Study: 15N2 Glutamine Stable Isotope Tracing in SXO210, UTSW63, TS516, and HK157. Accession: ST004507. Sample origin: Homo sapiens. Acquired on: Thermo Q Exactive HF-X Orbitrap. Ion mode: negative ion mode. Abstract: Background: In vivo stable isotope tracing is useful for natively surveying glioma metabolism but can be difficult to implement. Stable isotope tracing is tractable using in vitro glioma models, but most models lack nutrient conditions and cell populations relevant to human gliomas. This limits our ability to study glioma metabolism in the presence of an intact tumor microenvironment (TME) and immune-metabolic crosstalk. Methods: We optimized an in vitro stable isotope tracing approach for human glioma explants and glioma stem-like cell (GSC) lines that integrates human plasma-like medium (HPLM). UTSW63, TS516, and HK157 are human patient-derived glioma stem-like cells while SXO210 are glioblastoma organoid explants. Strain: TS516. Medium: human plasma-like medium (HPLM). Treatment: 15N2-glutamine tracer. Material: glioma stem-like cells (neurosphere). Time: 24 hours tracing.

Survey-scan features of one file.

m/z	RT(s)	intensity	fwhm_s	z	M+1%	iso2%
341.025	552	1.8e5	8	-	-	-
414.977	552	1.7e5	8	-	-	-
298.861	552	1.6e5	7	-	-	-
498.940	552	1.3e5	9	-	-	-
155.009	552	9.7e4	13	-	-	-
186.885	552	8.5e4	13	-	-	-
215.067	552	6.8e4	20	-	-	-
127.999	552	5.8e4	14	-	-	-
109.942	552	5.6e4	12	-	-	-
400.947	552	5.2e4	5	-	-	-
220.900	552	5.2e4	16	-	-	-
385.111	552	5.1e4	31	-	-	-
95.025	552	4.8e4	49	-	-	-
284.022	552	4.6e4	10	-	-	-
74.033	552	4.4e4	48	-	-	-
252.924	553	7.4e5	16	-	-	-
312.891	553	3.5e5	16	-	-	-
122.907	553	2.7e5	9	-	-	-
277.033	553	2.0e5	16	-	-	-
362.996	553	1.8e5	13	-	-	-
175.946	553	1.1e5	15	-	-	-
267.029	553	8.8e4	9	-	-	-
338.887	553	8.6e4	23	-	-	-
421.066	553	8.4e4	12	-	-	-
341.999	553	8.3e4	27	-	-	-
379.135	553	7.3e4	17	-	-	-
161.028	553	6.9e4	8	-	-	-
204.051	553	5.5e4	8	-	-	-
372.857	553	4.8e4	14	-	-	-
362.000	553	4.7e4	13	-	-	-
234.913	555	8.2e5	16	-	-	-
294.880	555	1.2e5	16	-	-	-
260.910	555	1.1e5	14	-	-	-
218.894	555	9.0e4	8	-	-	-
253.924	555	7.9e4	13	-	-	-
197.012	555	6.7e4	8	-	-	-
276.866	555	5.4e4	23	-	-	-
380.868	555	5.4e4	15	-	-	-
254.921	555	5.3e4	14	-	-	-
236.910	555	5.1e4	16	-	-	-
238.910	555	4.7e4	30	-	-	-
303.003	556	1.8e5	9	-	-	-
333.971	556	1.8e5	14	-	-	-
330.901	556	1.4e5	16	-	-	-
350.102	556	1.0e5	9	-	-	-
235.913	556	7.4e4	15	-	-	-
276.949	556	6.1e4	30	-	-	-
326.187	556	5.4e4	26	-	-	-
278.861	556	4.5e4	8	-	-	-
435.119	557	2.2e5	9	-	-	-
367.105	557	7.5e4	11	-	-	-
315.960	557	6.1e4	27	-	-	-
351.100	557	5.2e4	11	-	-	-
115.999	558	7.9e5	30	-	-	-
154.928	558	9.2e4	33	-	-	-
411.948	558	7.4e4	7	-	-	-
294.905	558	6.3e4	23	-	-	-
274.887	558	4.6e4	35	-	-	-
200.954	559	7.2e4	41	-	-	-
332.975	559	5.8e4	14	-	-	-
103.003	560	3.6e5	11	-	-	-
133.014	560	2.3e5	5	-	-	-
241.012	560	1.3e5	8	-	-	-
225.018	560	8.9e4	12	-	-	-
380.934	560	5.8e4	11	-	-	-
154.026	562	8.1e5	9	1	7	-
101.024	562	5.3e5	11	-	-	-
110.036	562	4.8e5	13	-	-	-
289.033	562	2.5e5	11	-	-	-
335.047	562	1.9e5	8	-	-	-
283.029	562	1.3e5	70	-	-	-
217.030	562	1.2e5	12	-	-	-
145.014	563	8.6e5	8	-	-	-
425.080	563	4.7e5	11	1	10	-
426.077	563	2.1e5	9	-	-	-
298.931	563	1.9e5	28	-	-	-
210.931	563	1.4e5	13	-	-	-
187.986	563	5.8e4	11	-	-	-
180.952	563	5.4e4	63	-	-	-
364.960	563	4.5e4	11	-	-	-
283.054	563	4.5e4	22	-	-	-
135.031	564	5.9e5	11	-	-	-
208.934	564	3.8e5	12	-	-	-
282.957	564	1.1e5	19	-	-	-
160.975	564	7.0e4	13	-	-	-
229.041	565	2.1e5	8	-	-	-
229.042	565	1.5e5	9	-	-	-
447.062	565	8.3e4	8	-	-	-
93.009	565	7.9e4	19	-	-	-
159.031	565	5.4e4	13	-	-	-
229.028	565	4.8e4	13	-	-	-
229.113	566	2.5e5	12	-	-	-
228.984	566	2.2e5	8	-	-	-
202.037	566	7.2e4	13	-	-	-
360.869	566	6.1e4	19	-	-	-
230.045	567	3.9e5	13	-	-	-
229.067	567	4.6e4	12	-	-	-
224.848	569	9.5e4	33	-	-	-
169.031	569	7.4e4	19	-	-	-
213.018	569	6.0e4	19	-	-	-
